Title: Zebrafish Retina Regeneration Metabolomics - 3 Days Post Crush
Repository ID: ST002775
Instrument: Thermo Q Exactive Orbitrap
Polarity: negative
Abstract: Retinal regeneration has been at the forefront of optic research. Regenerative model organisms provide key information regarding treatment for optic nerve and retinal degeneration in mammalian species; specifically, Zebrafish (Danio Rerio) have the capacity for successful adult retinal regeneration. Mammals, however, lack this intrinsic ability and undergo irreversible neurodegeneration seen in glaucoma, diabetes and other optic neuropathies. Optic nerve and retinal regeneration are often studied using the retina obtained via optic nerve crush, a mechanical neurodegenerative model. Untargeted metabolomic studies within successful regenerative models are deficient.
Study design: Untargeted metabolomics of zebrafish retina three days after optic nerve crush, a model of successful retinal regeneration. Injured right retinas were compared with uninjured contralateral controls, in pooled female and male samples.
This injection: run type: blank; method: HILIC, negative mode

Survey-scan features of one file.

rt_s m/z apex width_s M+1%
276 258.974 7.5e4 14 -
276 300.022 7.3e4 14 -
276 430.836 7.0e4 13 -
276 413.930 4.5e4 7 -
276 447.849 4.0e4 10 -
276 157.872 3.1e4 7 -
276 144.020 3.0e4 17 -
277 154.062 1.1e5 62 -
277 210.939 5.6e4 17 -
277 348.876 5.3e4 12 -
277 156.920 3.8e4 29 -
277 410.919 3.7e4 10 -
277 252.925 3.0e4 10 -
277 74.032 2.5e4 13 -
277 325.820 2.2e4 6 -
278 139.014 3.1e4 18 -
278 232.976 2.8e4 18 -
278 355.979 2.6e4 8 -
278 160.051 2.6e4 9 -
278 410.828 2.6e4 7 -
279 250.982 2.0e5 15 -
279 428.839 1.6e5 13 -
279 237.953 1.5e5 7 -
279 242.080 1.5e5 44 -
279 349.864 7.6e4 72 -
279 278.001 7.5e4 12 -
279 259.972 5.5e4 15 -
279 448.847 4.6e4 13 -
279 317.942 4.5e4 13 -
279 105.045 4.1e4 32 -
279 300.913 3.4e4 7 -
279 512.840 3.3e4 5 -
279 157.061 2.9e4 18 -
279 136.936 2.7e4 12 -
279 147.029 2.7e4 6 -
279 267.850 2.3e4 9 -
280 234.959 5.2e4 19 -
280 170.092 4.4e4 10 -
280 275.881 3.3e4 12 -
280 116.941 2.9e4 12 -
280 414.888 2.6e4 6 -
281 101.023 2.5e5 9 -
281 208.098 2.5e4 13 -
282 192.958 1.0e5 12 -
282 353.944 6.6e4 17 -
282 231.979 5.6e4 5 -
282 284.991 5.4e4 6 -
282 174.992 5.2e4 48 -
282 209.004 2.9e4 7 -
282 429.930 2.1e4 6 -
283 149.944 6.5e4 26 -
283 302.964 5.1e4 12 -
283 381.010 3.7e4 16 -
283 242.967 3.7e4 6 -
283 194.955 3.4e4 7 -
283 229.930 3.2e4 14 -
283 510.936 2.2e4 4 -
283 123.044 2.0e4 12 -
283 295.930 2.0e4 9 -
284 222.956 4.6e4 9 -
284 305.024 3.0e4 14 -
284 384.967 2.6e4 5 -
284 152.043 2.2e4 17 -
285 125.899 1.3e5 26 -
285 105.018 1.1e5 80 -
285 177.968 1.0e5 13 -
285 125.898 1.0e5 20 -
285 161.935 7.7e4 13 -
285 303.962 4.9e4 13 -
285 529.907 4.8e4 13 -
285 292.935 3.8e4 25 -
285 435.948 3.8e4 9 -
285 214.924 3.7e4 21 -
285 411.937 3.6e4 6 -
285 115.949 3.2e4 14 -
285 176.970 3.2e4 24 -
285 186.887 3.1e4 22 -
285 134.024 2.8e4 41 -
285 270.004 2.7e4 17 -
286 232.870 1.6e5 13 -
286 392.966 1.2e5 46 -
286 264.855 6.0e4 82 -
286 127.896 4.8e4 15 -
286 119.036 3.3e4 13 -
286 215.981 3.2e4 15 -
286 251.149 3.0e4 20 -
286 433.888 2.9e4 8 -
286 208.825 2.5e4 12 -
286 162.933 1.8e4 6 -
287 99.925 2.5e5 17 -
287 217.854 1.6e5 12 -
287 449.899 7.7e4 10 43
287 293.933 5.9e4 38 -
287 423.859 4.6e4 12 -
287 218.852 3.5e4 15 -
287 312.936 3.2e4 42 -
287 425.856 2.7e4 8 -
287 176.950 2.7e4 7 -
287 412.934 2.4e4 6 -
287 128.004 2.3e4 10 -
287 332.796 2.3e4 5 -
287 531.903 2.1e4 8 -
287 166.993 1.9e4 8 -
287 181.991 1.9e4 5 -
289 448.901 1.9e5 9 -
289 447.904 1.8e5 10 -
289 446.906 1.2e5 8 -
289 240.969 6.6e4 18 -
289 211.919 4.6e4 31 -
289 190.986 4.2e4 15 -
289 530.905 3.1e4 6 -
289 318.981 2.6e4 7 -
289 410.939 2.5e4 5 -
289 175.962 2.5e4 5 -
290 233.867 7.0e4 13 -
290 238.913 4.7e4 15 -
290 111.044 1.9e4 21 -
291 194.910 3.9e4 10 -
291 100.925 3.4e4 58 -
291 216.979 2.4e4 10 -
292 176.895 3.9e4 49 -
292 137.891 3.8e4 17 -
292 294.832 2.6e4 13 -
293 194.901 4.6e4 15 -
293 225.062 2.4e4 27 -
294 141.019 3.9e4 18 -
294 193.911 2.5e4 21 -
294 179.997 2.4e4 9 -
295 348.866 2.1e5 45 -
295 394.961 5.1e4 44 -
295 250.854 1.8e4 7 -
296 426.789 3.8e4 34 -
296 143.034 3.4e4 94 -
296 266.851 2.9e4 17 -
296 163.076 2.3e4 26 -
296 154.998 1.7e4 6 -
297 368.819 2.3e4 8 -
297 234.970 2.2e4 9 -
297 450.822 1.9e4 10 -
298 105.018 1.8e5 13 -
300 100.932 4.2e4 48 -
300 209.004 2.8e4 8 -
301 132.923 2.3e5 6 -
301 113.925 1.3e5 5 -
301 145.923 1.1e5 5 -
301 117.918 6.8e4 5 -
301 284.991 4.6e4 12 -
301 139.039 2.2e4 13 -
301 238.949 2.2e4 21 -
302 221.958 1.4e5 9 -
302 220.960 1.1e5 8 -
302 91.003 1.1e5 6 -
302 212.929 8.7e4 24 -
303 142.975 7.6e4 8 -
303 218.963 7.0e4 18 -
303 289.909 4.0e4 35 -
303 275.881 3.4e4 35 -
303 176.950 3.0e4 5 -
304 127.049 6.1e4 53 -
304 295.921 3.1e4 31 -
304 201.113 2.8e4 54 -
304 159.893 2.7e4 12 -
304 161.935 2.1e4 5 -
305 290.906 3.1e4 9 -
305 208.950 3.1e4 41 -
305 252.979 2.9e4 36 -
305 187.134 2.7e4 34 -
305 446.889 2.5e4 26 -
305 427.842 2.4e4 29 -
305 317.983 2.1e4 7 -
305 102.019 1.9e4 10 -
305 294.180 1.8e4 7 -
306 364.890 1.0e5 29 36
306 294.889 4.3e4 31 -
306 274.919 4.2e4 28 -
306 127.003 2.3e4 26 -
306 337.797 2.1e4 21 -
307 135.103 4.6e4 124 -
307 219.978 4.4e4 31 -
307 172.961 2.5e4 9 -
307 408.888 2.3e4 8 -
307 125.035 2.1e4 5 -
308 335.953 1.0e5 38 20
308 287.912 9.5e4 35 -
308 211.931 7.3e4 36 -
308 446.850 4.9e4 37 -
308 408.871 4.3e4 30 -
308 99.044 4.1e4 173 -
308 158.942 4.1e4 7 -
308 193.098 2.5e4 15 -
309 274.880 1.7e5 41 -
309 428.839 1.2e5 37 28
309 391.909 1.0e5 31 -
309 426.844 5.0e4 38 -
309 453.904 3.1e4 18 -
309 432.865 2.8e4 18 -
309 257.016 2.5e4 20 -
311 159.893 3.1e4 8 -
311 181.050 2.7e4 36 -
312 171.020 1.1e5 67 -
312 136.936 3.5e4 34 -
312 116.941 3.4e4 35 -
312 252.885 2.3e4 9 -
312 330.957 2.1e4 9 -
313 368.872 2.3e5 38 31
313 270.889 1.1e5 43 -
313 273.892 6.4e4 46 -
313 132.953 5.7e4 22 -
313 366.823 5.2e4 35 -
313 370.924 5.1e4 28 -
313 412.897 3.9e4 36 -
313 254.883 2.8e4 16 -
313 136.862 2.6e4 15 -
314 99.925 1.7e5 5 -
314 390.915 7.2e4 31 -
314 270.927 6.5e4 34 -
314 172.953 3.2e4 22 -
314 270.899 2.7e4 15 -
314 139.014 2.6e4 9 -
314 448.847 2.4e4 8 -
315 311.902 1.7e5 25 -
315 312.900 1.1e5 26 -
315 434.862 8.7e4 24 -
315 293.892 7.2e4 34 -
315 219.007 4.4e4 42 -
315 317.942 2.1e4 14 -
315 152.035 2.1e4 19 -
316 196.994 2.3e5 38 -
316 370.870 1.9e5 32 -
316 256.962 1.0e5 36 -
316 212.928 7.3e4 15 -
316 374.993 5.4e4 35 -
316 334.939 4.7e4 34 -
316 194.910 4.4e4 5 -
316 448.826 4.2e4 23 -
316 330.894 4.1e4 34 -
316 490.874 3.8e4 27 -
316 158.942 3.7e4 5 -
316 214.969 3.6e4 26 -
316 172.961 3.5e4 7 -
316 450.881 3.0e4 26 -
316 133.076 2.8e4 9 -
316 191.092 2.7e4 20 -
316 154.062 2.5e4 27 -
316 316.926 2.4e4 21 -
316 550.841 2.2e4 12 -
317 234.922 2.1e5 34 -
317 315.928 8.7e4 30 -
317 130.087 8.1e4 68 -
317 392.906 7.9e4 35 38
317 220.996 6.7e4 51 -
317 330.948 6.4e4 29 -
317 155.946 5.2e4 24 -
317 157.050 4.7e4 61 -
317 346.880 3.6e4 39 -
317 372.866 3.4e4 31 -
317 159.893 3.1e4 6 -
317 330.903 3.0e4 14 -
317 375.895 2.9e4 16 -
317 472.918 2.8e4 21 -
318 221.082 4.5e4 21 -
318 172.106 3.9e4 88 -
319 237.950 1.0e5 36 -
319 128.017 5.6e4 51 -
319 274.888 4.9e4 44 -
319 116.933 3.7e4 24 -
319 149.060 3.3e4 135 -
320 137.024 2.4e5 50 -
320 123.008 1.5e5 57 -
320 233.979 1.1e5 27 -
320 393.964 1.0e5 27 -
320 96.975 5.8e4 32 -
320 340.797 5.6e4 10 -
320 191.984 5.0e4 20 -
320 158.892 4.8e4 15 -
320 529.907 4.0e4 24 -
320 511.934 3.0e4 21 -
320 187.134 3.0e4 27 -
320 241.871 2.9e4 6 -
320 179.035 2.4e4 13 -
320 368.818 2.2e4 14 -
321 127.014 2.4e5 51 -
321 242.873 2.1e5 13 -
321 239.872 2.0e5 12 -
321 236.871 1.9e5 13 -
321 371.901 8.4e4 28 -
321 160.892 7.9e4 15 -
321 315.849 6.6e4 12 -
321 352.930 5.5e4 27 -
321 158.942 4.3e4 12 -
321 474.969 4.1e4 34 -
321 447.887 3.4e4 38 -
321 312.936 2.6e4 7 -
321 97.028 2.0e4 7 -
322 452.906 5.8e4 16 -
322 312.850 5.4e4 12 -
322 338.796 4.1e4 35 -
322 116.915 3.6e4 17 -
322 198.905 3.5e4 10 -
322 294.943 3.4e4 23 -
322 197.994 2.2e4 9 -
322 274.919 2.1e4 10 -
323 156.997 1.4e5 41 -
323 116.042 8.8e4 61 -
323 372.898 4.9e4 46 -
323 430.870 4.9e4 44 -
323 164.895 4.1e4 10 -
323 317.850 3.4e4 9 -
323 303.962 3.3e4 24 -
323 116.915 3.2e4 9 -
323 234.970 3.0e4 20 -
323 474.855 2.8e4 19 -
323 126.019 2.4e4 22 -
324 98.024 1.5e5 48 -
324 133.013 1.5e5 36 -
324 370.903 1.3e5 48 -
324 316.848 6.7e4 13 -
324 453.904 4.6e4 18 -
324 320.851 3.3e4 10 -
324 139.003 3.1e4 46 -
324 530.905 3.1e4 12 -
324 234.982 2.7e4 24 -
325 162.893 1.1e5 14 -
325 318.849 8.4e4 13 -
325 159.893 7.2e4 8 -
325 142.975 5.3e4 6 -
325 238.994 5.3e4 8 -
325 116.021 4.8e4 73 -
325 333.952 4.6e4 29 -
325 136.040 3.9e4 107 -
325 202.903 3.6e4 10 -
325 119.036 3.6e4 13 -
325 332.954 3.3e4 29 -
325 170.091 3.1e4 30 -
325 200.904 2.9e4 8 -
325 179.071 2.6e4 51 -
325 123.047 2.2e4 7 -
326 101.980 1.8e5 4 -
326 130.050 1.0e5 35 -
326 201.025 1.0e5 52 -
326 112.998 7.6e4 48 -
326 262.990 6.0e4 22 -
326 170.090 5.6e4 161 -
326 161.893 5.1e4 15 -
326 92.974 4.0e4 47 -
326 203.904 3.0e4 5 -
326 320.973 2.5e4 12 -
327 314.931 2.1e5 8 -
327 99.925 1.9e5 4 -
327 147.946 1.4e5 72 -
327 234.959 9.1e4 14 -
327 192.955 6.8e4 32 -
327 278.001 5.9e4 22 -
327 204.904 5.4e4 14 -
327 320.998 4.6e4 12 -
327 144.074 3.8e4 81 -
327 116.920 3.6e4 6 -
327 158.090 3.4e4 117 -
327 183.102 3.4e4 96 -
327 197.012 2.8e4 21 -
327 206.906 2.5e4 7 -
328 398.983 2.1e5 15 -
328 400.978 8.5e4 10 -
328 134.091 6.3e4 32 -
328 159.893 5.2e4 5 -
328 237.978 4.8e4 25 -
328 115.020 4.1e4 65 -
328 535.907 3.1e4 12 -
329 237.953 2.3e5 10 -
329 399.981 2.0e5 12 -
329 117.018 1.9e5 36 -
329 481.984 1.2e5 20 38
329 144.066 6.5e4 35 -
329 562.989 5.7e4 15 -
329 202.906 5.5e4 9 -
329 102.019 4.2e4 23 -
329 164.102 3.9e4 36 -
329 434.933 3.5e4 10 -
329 256.958 3.3e4 36 -
329 534.909 2.8e4 7 -
329 139.014 2.8e4 23 -
330 126.030 2.3e5 65 -
330 171.027 2.0e5 19 -
330 170.007 1.9e5 6 -
330 381.010 1.9e5 15 -
330 480.986 1.3e5 9 -
330 171.066 1.3e5 6 -
330 463.014 1.1e5 19 -
330 165.019 9.4e4 43 -
330 162.019 9.2e4 46 -
330 88.003 9.0e4 9 -
330 255.961 5.9e4 65 -
330 314.983 5.5e4 53 -
330 146.053 4.8e4 24 -
330 163.040 4.6e4 84 -
330 167.065 4.3e4 67 -
330 162.086 3.9e4 55 -
330 263.013 3.8e4 10 -
330 280.935 3.0e4 9 -
330 181.991 2.9e4 43 -
